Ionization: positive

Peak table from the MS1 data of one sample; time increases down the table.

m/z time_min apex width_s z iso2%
450.389 16.81 9.4e1 7 - -
744.587 16.81 9.0e1 10 - -
448.373 16.81 8.8e1 7 - -
429.309 16.81 7.8e1 10 - -
667.559 16.81 7.3e1 4 - -
609.605 16.81 7.3e1 8 - -
652.670 16.81 5.3e1 6 - -
690.686 16.81 5.3e1 4 - -
654.211 16.81 3.3e1 4 - -
613.509 16.82 1.6e2 5 - -
501.400 16.82 1.5e2 3 - -
555.457 16.82 1.3e2 15 - -
509.470 16.82 1.3e2 4 - -
646.605 16.82 1.1e2 2 - -
712.611 16.82 9.7e1 8 - -
411.359 16.82 9.2e1 9 - -
554.467 16.82 9.2e1 4 - -
671.570 16.82 8.5e1 2 - -
675.611 16.82 7.4e1 3 - -
926.273 16.82 4.6e1 8 - -
812.660 16.82 4.3e1 2 - -
718.697 16.82 4.2e1 6 - -
787.626 16.82 3.3e1 5 - -
634.592 16.83 1.5e2 4 - -
591.519 16.83 1.4e2 4 - -
560.491 16.83 1.4e2 12 - -
520.463 16.83 1.3e2 22 - -
584.483 16.83 1.0e2 4 - -
471.363 16.83 9.8e1 28 - -
403.303 16.83 7.9e1 5 - -
449.372 16.84 1.4e2 4 - -
672.571 16.84 1.4e2 10 - -
650.617 16.84 1.2e2 6 - -
598.514 16.84 1.2e2 6 - -
476.398 16.84 8.4e1 6 - -
313.234 16.84 5.0e1 6 - -
363.289 16.84 3.7e1 3 - -
586.482 16.84 1.4e2 12 - -
602.530 16.84 1.4e2 6 - -
699.587 16.84 1.0e2 7 - -
